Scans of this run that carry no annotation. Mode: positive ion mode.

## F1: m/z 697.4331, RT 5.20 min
strong (>30%): 123.0497 152.9906 191.1551 273.1851 309.2024 313.0562 377.2243 430.8817 463.3066 592.3090 677.3608 677.4023 695.4044 697.4325

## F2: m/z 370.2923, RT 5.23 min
strong (>30%): 368.2699 370.2935
medium (5-30%): 131.0821 139.0725 144.0733 195.0238 253.2135 254.2564 258.0562 311.2245 313.2048 329.1740 349.1867 367.2304

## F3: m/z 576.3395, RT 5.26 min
strong (>30%): 157.1239 188.1022 277.2225 296.1090 337.2272 370.2377 390.2363 393.3047 405.2579 414.2936 415.2541 436.2186 523.2886 558.3643

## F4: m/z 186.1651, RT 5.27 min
strong (>30%): 186.1638
medium (5-30%): 114.0883 116.0845 125.9943 128.9512 136.0869 142.1159 145.9304 155.0602

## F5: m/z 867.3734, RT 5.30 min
strong (>30%): 453.1674
medium (5-30%): 177.0543 454.1728 455.1722 456.1587
weak (<5%): 165.0929 301.0574 321.1894 404.2491 437.2057 453.0663 453.8885 508.2527 737.2651

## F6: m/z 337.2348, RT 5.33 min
strong (>30%): 337.2333
medium (5-30%): 139.0045 221.0395 243.0604 270.1118 279.0747 281.0597 294.8743 295.1921 304.1524 316.1520 323.0002 335.2176 335.3042

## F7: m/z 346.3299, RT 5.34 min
strong (>30%): 109.0957 228.1042 233.1360 293.2974 303.1049 312.2574 346.3297
medium (5-30%): 163.0510 263.1609 265.1761 284.2983 326.1479 331.2749 339.2292

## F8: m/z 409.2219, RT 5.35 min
strong (>30%): 121.0971 177.0515 178.0592 223.0648 271.1364 272.1630 313.9935 315.9218 355.2594 367.1746 407.2379 409.2197
medium (5-30%): 235.0695 311.1401

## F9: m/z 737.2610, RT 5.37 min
strong (>30%): 137.0568 145.0280 177.0490 195.1044 243.1099 340.9137 510.9077 537.2287 569.2419 625.5717 655.3645 661.2312 733.4444 737.2579

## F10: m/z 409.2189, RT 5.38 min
strong (>30%): 398.1663 407.1391 407.2392 409.2206
medium (5-30%): 77.0311 254.1549 257.1587 273.1127 292.1194 377.1006 378.1718 389.2346 398.3133 407.3680

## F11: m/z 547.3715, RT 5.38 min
strong (>30%): 199.1081 209.0665 224.0528 244.0977 351.2462 377.7076 407.6854 459.3102 485.3706 527.0239 545.2195 545.2706 545.3466 547.3668

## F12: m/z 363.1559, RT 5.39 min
strong (>30%): 133.1062 147.1109 154.0879 173.0834 193.1135 233.0874 234.1824 271.0282 302.0560 326.3084 327.3097 344.3121 345.3235 361.1538

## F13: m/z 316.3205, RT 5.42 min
strong (>30%): 316.3175
medium (5-30%): 133.0718 144.0326 149.0555 188.0503 200.9882 203.2318 205.7760 254.9386 256.1606 263.1124 269.2586 270.1377 314.3108

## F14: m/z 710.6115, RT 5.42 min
strong (>30%): 366.2964
medium (5-30%): 102.0662 267.1565 309.2893 344.3097 365.2459 367.2989 369.2649 424.2482 495.3736 581.2886 610.4577 699.8409 707.3676

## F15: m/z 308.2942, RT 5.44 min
strong (>30%): 98.9795 100.9833 110.0644 156.0705 173.0730 188.9520 204.9547 238.9912 247.1197 249.0443 249.1479 276.2625 298.2531 308.2968

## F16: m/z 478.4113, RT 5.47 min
strong (>30%): 110.0685 153.0865 156.0903 222.0227 266.9418 275.1092 289.2149 304.0861 333.1609 360.2768 387.2384 396.1077 445.2676 478.4055

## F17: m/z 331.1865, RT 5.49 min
strong (>30%): 125.1379 128.0556 135.0002 152.9413 212.9922 241.0013 246.1352 265.0334 273.1520 289.2150 294.2831 315.1723 329.1955 331.1830

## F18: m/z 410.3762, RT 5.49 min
strong (>30%): 128.1434 185.0441 217.1599 223.1658 239.0835 333.1828 334.1606 340.8290 366.0679 367.0243 390.2244 393.2218 406.3643 410.3722

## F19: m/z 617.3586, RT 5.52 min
strong (>30%): 153.0888 264.2724 282.2777 283.2801 284.2778 300.2883 331.2093 337.1059 371.1913 383.1255 617.3666
medium (5-30%): 125.0933 241.1355 274.0933

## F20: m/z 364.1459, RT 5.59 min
strong (>30%): 135.1112 182.0352 189.1325 195.0237 202.9879 279.2008 305.1000 306.1022 322.1421 323.1205 324.0272 324.1060 338.7051 344.3134

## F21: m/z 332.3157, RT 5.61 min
strong (>30%): 109.0997 135.1181 204.8264 273.1848 275.1467 296.2933 314.3032 330.2973 332.3141
medium (5-30%): 245.1277 315.3347
weak (<5%): 84.9578

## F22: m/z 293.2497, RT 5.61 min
strong (>30%): 160.1310
medium (5-30%): 127.1002 128.0600 134.1183 138.9105 143.1276 145.9689 148.1699 161.0976 198.1767 202.9169 234.1732 235.0480 273.2140

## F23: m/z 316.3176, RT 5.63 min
strong (>30%): 316.3215
medium (5-30%): 133.0741 149.1308 150.0607 153.0693 190.9982 191.0725 207.0315 223.0651 275.0366 296.2939 298.3081 299.2644 314.2297

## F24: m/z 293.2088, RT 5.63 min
strong (>30%): 160.1297
medium (5-30%): 102.0893 103.1426 140.0999 152.1056 207.0484 210.1180 218.1875 224.8069 264.0786 271.0642 273.2158 274.2155 277.2258

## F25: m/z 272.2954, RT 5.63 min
strong (>30%): 235.2129 272.2937
medium (5-30%): 125.9965 156.9593 159.0757 189.1736 189.9548 228.0891 230.2612 241.1002 255.2854 270.1705
weak (<5%): 270.2654

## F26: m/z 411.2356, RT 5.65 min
strong (>30%): 411.2350
medium (5-30%): 107.9885 122.0912 146.8190 222.0791 309.2055 325.2716 352.1717 364.1478 378.1602 387.2034 389.1914 391.1490 409.3506

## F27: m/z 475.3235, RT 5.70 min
strong (>30%): 93.0672 163.0790 201.0504 251.1971 302.1806 325.2070 335.2421 337.1140 337.2670 344.1327 354.1051 433.2933 451.2678 475.3200

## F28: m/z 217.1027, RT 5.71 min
strong (>30%): 217.1026
medium (5-30%): 109.1019 123.0739 126.9029 153.0841 215.1178
weak (<5%): 133.0971

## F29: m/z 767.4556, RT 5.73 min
strong (>30%): 154.0929 185.1092 213.1153 297.1889 581.3228 706.1682 715.4211 754.1114 764.9157 765.4382 765.7195 767.4554
medium (5-30%): 196.0730 722.9995

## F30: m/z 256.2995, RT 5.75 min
strong (>30%): 239.1953 256.2974
medium (5-30%): 95.0806 125.8805 157.8208 163.1477 163.2113 169.1216 203.1778 216.1027 219.2060
weak (<5%): 177.1947

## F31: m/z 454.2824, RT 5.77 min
strong (>30%): 99.0429 251.0678 255.2255 272.9220 331.2279 369.1434 378.6518 406.2040 454.2756
medium (5-30%): 186.9222 236.1142 294.1774 294.2081 337.2382

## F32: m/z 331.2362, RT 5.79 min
strong (>30%): 271.2026
medium (5-30%): 106.0819 169.1035 197.1557 201.1633 212.9778 253.0995 267.1339 269.0564 272.1993 273.1818 294.2116 313.1901 329.0765

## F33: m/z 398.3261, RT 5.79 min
strong (>30%): 398.3245
medium (5-30%): 167.0703 259.9362 282.2437 282.2715 283.2793 321.1831 326.1624 336.1501 353.1247 353.2220 355.7061 357.1449 390.8185

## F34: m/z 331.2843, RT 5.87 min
strong (>30%): 109.0956 112.9390 145.0830 202.1749 271.1656 272.2252 285.6856 289.1544 290.1517 294.2795 303.1428 311.2417 313.1862 316.2966

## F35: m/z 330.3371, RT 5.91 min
strong (>30%): 98.9815 173.8332 185.1201 257.0471 277.2526 289.1492 297.2953 308.1568 310.1407 313.1726 314.2265 328.2760 328.3514 330.3376

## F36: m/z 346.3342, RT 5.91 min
strong (>30%): 119.0126 232.1315 242.2327 245.1841 248.0562 255.2317 256.9546 266.8771 310.3020 313.2114 318.1331 328.3189 329.3202 346.3361

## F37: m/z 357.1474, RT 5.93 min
strong (>30%): 296.2952 357.1442
medium (5-30%): 125.9340 161.0901 175.1290 188.1022 270.1444 295.2182 297.2984 314.1852 338.3522 339.3795 353.8430 355.3663

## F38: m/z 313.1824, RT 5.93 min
strong (>30%): 313.1832
medium (5-30%): 95.0417 100.0774 114.1330 124.1116 149.0580 156.9918 159.0098 161.0141 239.1821 256.3009 268.2441 271.2675 298.3041

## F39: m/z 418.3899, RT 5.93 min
strong (>30%): 418.3889
medium (5-30%): 102.0883 154.0854 232.9507 267.8336 312.3276 342.1936 357.1500 359.3560 396.1753 400.4011 416.2402 416.3052 416.7154

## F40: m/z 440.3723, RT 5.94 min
strong (>30%): 125.0957 171.9725 301.0677 302.2394 358.1440 387.1486 394.7664 398.1717 405.6707 415.6517 438.2660 440.3681
medium (5-30%): 321.1322 349.1457

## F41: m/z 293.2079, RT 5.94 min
strong (>30%): 160.1322 293.2066
medium (5-30%): 91.0546 97.0859 109.0063 109.0978 112.1053 136.9613 161.1308 185.1118 201.1802 235.1977 245.1902 273.2146

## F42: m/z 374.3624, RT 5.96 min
strong (>30%): 253.2105 374.3659
medium (5-30%): 156.0953 157.0990 186.0471 199.0631 205.9959 251.1686 257.0564 312.3216 334.3098 336.3225 337.3477 372.3514

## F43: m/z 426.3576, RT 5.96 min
strong (>30%): 409.2980 424.3394 426.3539
medium (5-30%): 115.0338 164.8066 184.8627 215.1264 225.1472 261.2564 270.1083 307.2668 308.2578 308.2959 309.2923

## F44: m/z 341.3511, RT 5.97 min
strong (>30%): 193.0389 281.0761 332.1592 341.3512
medium (5-30%): 199.1277 212.1856 239.2312 277.2159 281.1695 294.1602 296.2904 300.2463 329.2134 339.2510

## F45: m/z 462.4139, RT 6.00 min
strong (>30%): 462.4145
medium (5-30%): 132.0968 189.1628 232.2133 274.2453 310.1721 312.3196 318.2395 356.3458 417.1902 459.3594 460.1380 460.2149 460.3509

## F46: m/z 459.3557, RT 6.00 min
strong (>30%): 459.3536
medium (5-30%): 125.0512 131.0866 171.1072 239.1729 282.2319 312.3351 357.1570 363.1385 368.3257 435.2094 439.2207 441.2918 457.3339

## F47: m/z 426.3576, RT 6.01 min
strong (>30%): 426.3541
medium (5-30%): 95.0825 97.0996 157.0966 307.2619 308.1916 308.2867 318.2502 344.1697 357.1484 383.1417 389.2700 418.2118 424.3566

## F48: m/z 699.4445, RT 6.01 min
strong (>30%): 287.1645 294.3208 311.3033 414.2209 497.5822 556.6635 579.3571 581.3547 622.2214 687.8793 695.8094 699.4410
medium (5-30%): 223.1303 279.0880

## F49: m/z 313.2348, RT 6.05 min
strong (>30%): 313.2325
medium (5-30%): 85.0606 85.0955 98.9834 121.0554 127.0172 161.1304 173.0101 185.1172 210.1381 249.9841 252.0177 254.7138 298.3046

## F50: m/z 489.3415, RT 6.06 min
strong (>30%): 489.3389
medium (5-30%): 109.0977 136.0869 189.1216 207.0942 273.0073 333.1719 365.1509 366.2926 406.1797 409.3101 420.1371 451.7200 485.8526

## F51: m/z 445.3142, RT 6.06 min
strong (>30%): 445.3150
medium (5-30%): 76.9420 128.0173 211.1490 245.1371 247.2698 331.1915 365.1509 382.1604 387.1079 419.1603 427.2827 443.2271 443.2752

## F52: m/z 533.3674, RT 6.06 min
strong (>30%): 530.3500 531.3636 533.3671
medium (5-30%): 163.0764 210.0429 275.1653 282.0445 329.9034 338.9542 343.0591 373.1227 375.2053 386.3031 531.2640

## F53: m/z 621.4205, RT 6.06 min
strong (>30%): 321.8671 621.4214
medium (5-30%): 146.0892 153.1284 191.1687 233.1086 318.1718 333.7279 371.1613 443.2711 527.2291 537.0485 603.5641 619.3661

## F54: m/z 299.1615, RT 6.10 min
strong (>30%): 299.1607
medium (5-30%): 125.1268 145.0879 175.1448 186.8705 201.9176 209.1930 236.0469 257.2415 258.2447 279.2274 297.1920 297.2367 297.3293

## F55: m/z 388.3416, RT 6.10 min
strong (>30%): 388.3400
medium (5-30%): 132.0983 139.1123 209.1441 272.1268 283.2580 296.1945 296.2870 297.3018 299.1405 299.1955 300.0498 301.1125 370.2759

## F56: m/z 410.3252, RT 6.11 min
strong (>30%): 134.1161 139.8291 295.2637 308.3015 393.3797 410.3200
medium (5-30%): 91.0508 98.0767 183.0651 350.3169 371.1641 390.2677 390.3109 400.6877

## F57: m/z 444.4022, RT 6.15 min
strong (>30%): 444.4025
medium (5-30%): 107.0845 132.1002 248.1750 305.1420 319.2270 376.9845 383.8156 391.2944 401.2496 402.1550 419.1848 428.2047 437.7286

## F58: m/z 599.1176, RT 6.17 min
strong (>30%): 599.1119
medium (5-30%): 92.0505 149.0180 155.1024 287.1913 311.2103 337.1102 365.2080 523.3068 578.1523 579.1428 581.0921 597.3466 597.4440

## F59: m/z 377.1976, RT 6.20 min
strong (>30%): 297.2375
medium (5-30%): 102.9851 177.9981 197.9948 209.9593 218.2316 243.7712 257.0692 280.6992 298.2410 299.2472 327.0757 366.1441 375.2498

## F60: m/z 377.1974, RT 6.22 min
strong (>30%): 297.2388 375.2480
medium (5-30%): 139.0371 164.0766 197.1163 204.0780 215.1322 298.2430 315.2640 318.9318 320.2125 331.8653 357.2198 373.0034

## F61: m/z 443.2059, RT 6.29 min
strong (>30%): 443.2029
medium (5-30%): 142.9360 147.0432 187.1425 189.0777 304.1380 383.1295 401.7078 406.1955 424.1946 427.3236 436.2182
weak (<5%): 195.1236 316.2647

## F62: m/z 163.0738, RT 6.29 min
strong (>30%): 105.0293 163.0723
medium (5-30%): 83.0825 103.0314 106.0347 118.0590 125.0956 139.9820 145.0739 145.9256 146.0899 161.1076

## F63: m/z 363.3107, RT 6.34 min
strong (>30%): 111.1318 133.0859 163.0688 232.0706 243.0943 245.0779 245.1309 305.1455 321.2356 327.2435 331.0684 336.2156 345.1153 361.2370

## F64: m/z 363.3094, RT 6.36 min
strong (>30%): 91.0490 133.0834 177.1020 195.1225 197.0188 216.8698 223.1690 232.0799 233.1848 247.0917 277.1234 337.7466 361.1465 361.2380

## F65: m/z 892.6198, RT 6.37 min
strong (>30%): 309.2766 428.3668 429.3713
medium (5-30%): 137.1361 206.0989 214.1820 293.2430 300.8711 401.1622 418.3869 488.2467 619.4102 647.3704 785.3878

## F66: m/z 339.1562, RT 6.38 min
strong (>30%): 339.1566
medium (5-30%): 121.0950 142.9315 169.0492 292.1775 296.1675 299.1684 301.1371 310.3021 314.1808 320.8616 321.3037 324.3179 328.9540

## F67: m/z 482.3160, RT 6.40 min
strong (>30%): 283.2596 482.3160
medium (5-30%): 146.0340 222.9639 225.1490 244.0885 287.2624 316.7716 364.1518 402.2392 424.1544 425.1896 450.8792 480.2983

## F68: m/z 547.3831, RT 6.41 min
strong (>30%): 547.3816
medium (5-30%): 100.9834 165.0879 314.8477 331.2100 332.2249 365.1551 419.2300 459.2763 476.2508 518.3116 531.8137 544.3005 545.3414

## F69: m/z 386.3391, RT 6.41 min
strong (>30%): 131.0763 198.0257 223.0798 279.2277 282.2796 283.2628 313.1797 336.7890 343.3337 343.7011 344.3380 373.2116 384.3434 386.3360

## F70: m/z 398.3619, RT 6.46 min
strong (>30%): 398.3628
medium (5-30%): 171.0995 192.1167 214.1704 296.3098 301.1384 309.2775 310.2913 312.9649 352.9716 371.4107 382.3165 396.0846 396.2707

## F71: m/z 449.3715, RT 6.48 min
strong (>30%): 365.1396 449.3708
medium (5-30%): 119.0777 171.9753 199.1223 237.0572 256.2692 301.2855 324.2390 346.3071 366.1559 426.2144 446.4020 447.4150

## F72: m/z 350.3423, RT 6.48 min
strong (>30%): 158.1060 309.3253 309.3597 350.3426
medium (5-30%): 139.9690 151.1085 191.9871 205.1145 238.7792 302.0563 305.1844 311.0983 321.3179 343.1516

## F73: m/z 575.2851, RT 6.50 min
strong (>30%): 575.2837
medium (5-30%): 573.3939
weak (<5%): 107.0022 124.0805 142.9342 152.0762 167.1191 183.2267 271.0807 287.1442 403.1175 407.2675 455.3390 471.3250

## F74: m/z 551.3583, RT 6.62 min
strong (>30%): 551.3547
medium (5-30%): 127.0329
weak (<5%): 111.0373 159.0681 209.1756 375.2629 387.3911 465.2383 488.1844 493.2585 504.1688 523.0834 549.3284 549.8289

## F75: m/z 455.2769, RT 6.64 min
strong (>30%): 453.2839 455.2750
medium (5-30%): 92.0542 97.0583 228.1699 234.8922 244.1500 253.1971 272.1954 400.7509 413.2049 414.1836 452.2355 453.2179

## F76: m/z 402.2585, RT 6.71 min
strong (>30%): 283.2520 363.1924 399.3062 400.3064 402.2604
medium (5-30%): 155.0948 211.2559 267.1140 310.3049 340.3476 381.1998 384.2404 391.2665 400.3568

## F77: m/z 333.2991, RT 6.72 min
strong (>30%): 145.0086 151.0886 201.1658 222.9717 241.0104 245.2428 313.2636 314.1871 331.1913 331.2289
medium (5-30%): 174.0954 253.1466 255.9789

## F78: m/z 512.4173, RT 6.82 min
strong (>30%): 107.0845 133.0795 150.1020 221.1152 257.2446 265.1726 289.1776 301.2724 327.1994 379.1613 399.2799 451.3607 495.3819 496.3904

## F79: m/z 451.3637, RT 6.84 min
strong (>30%): 97.0742 100.9674 133.0793 159.1110 177.1091 181.8985 282.3155 283.1743 289.0325 301.2301 309.2126 315.1902 363.3130 383.0366

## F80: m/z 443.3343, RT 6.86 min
strong (>30%): 443.3345
medium (5-30%): 328.0556 362.2250 383.1873 385.1691
weak (<5%): 185.0225 309.2070 327.2199 333.1321 351.7088 395.3163 401.0186 416.2321 438.8620

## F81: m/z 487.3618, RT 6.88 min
strong (>30%): 487.3579
medium (5-30%): 169.1886 198.1822 221.1368 271.1786 289.1470 297.2501 352.3169 388.1825 398.3564 401.4366 411.3253 431.7697 453.7860

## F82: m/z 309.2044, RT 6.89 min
strong (>30%): 162.0030 169.1213 185.0250 202.9735 249.1665 272.8230 291.1640 292.1530
medium (5-30%): 180.0589 262.7992 296.7511

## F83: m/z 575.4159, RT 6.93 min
strong (>30%): 575.4116
medium (5-30%): 125.0911 169.1239 183.0973 184.0437 254.1419 276.1498 283.2755 319.1806 409.7166 417.2676 441.7386 572.5697 572.6602

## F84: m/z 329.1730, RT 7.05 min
strong (>30%): 119.0840 223.2073 289.2148 329.1681
medium (5-30%): 211.1778 259.0863 269.1833 289.1505 327.1799 327.2195 327.2519

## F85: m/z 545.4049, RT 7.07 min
strong (>30%): 545.4011
medium (5-30%): 119.0840 235.7868 329.2062 384.2404 415.9637 428.2085 429.2652 430.2906 487.1823 497.3729 501.7363 537.8693 543.3329

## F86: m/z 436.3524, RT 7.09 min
strong (>30%): 436.3497
medium (5-30%): 129.0664 136.1193 159.0756 227.1964 256.1255 268.1722 295.1439 336.8762 347.3369 363.3467 376.9727 379.1938 421.3428

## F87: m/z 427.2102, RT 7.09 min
strong (>30%): 427.2047
medium (5-30%): 131.0797 142.9341 149.1332 153.0963 270.9855 307.1336 319.2304 324.3291 327.1692 337.2708 387.1953 409.3422 424.3833

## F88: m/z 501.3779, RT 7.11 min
strong (>30%): 501.3741
medium (5-30%): 91.0488 180.0963 192.1770 217.0892 277.0864 279.1939 282.7063 379.3409 419.1028 421.1995 498.4030 499.3052 499.3767

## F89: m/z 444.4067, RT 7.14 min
strong (>30%): 311.2948 444.4027
medium (5-30%): 115.0852 132.1252 243.0940 301.9034 312.2937 331.2310 398.2490 403.2527 409.2331 427.3563
weak (<5%): 227.9205 442.3729

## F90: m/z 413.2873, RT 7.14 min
strong (>30%): 413.2898
medium (5-30%): 113.9607 130.1584 207.1655 270.0818 296.6841 305.8164 310.3047 320.2194 327.1797 347.2624 359.1819 402.9091 411.4059

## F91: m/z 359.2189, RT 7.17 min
strong (>30%): 359.2144
medium (5-30%): 171.1123 175.1000 196.1787 198.0199 232.0766 249.0222 256.1606 279.8762 284.1338 321.2533 325.9932 356.2427 357.2387

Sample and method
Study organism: Homo sapiens
MS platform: maXis
Study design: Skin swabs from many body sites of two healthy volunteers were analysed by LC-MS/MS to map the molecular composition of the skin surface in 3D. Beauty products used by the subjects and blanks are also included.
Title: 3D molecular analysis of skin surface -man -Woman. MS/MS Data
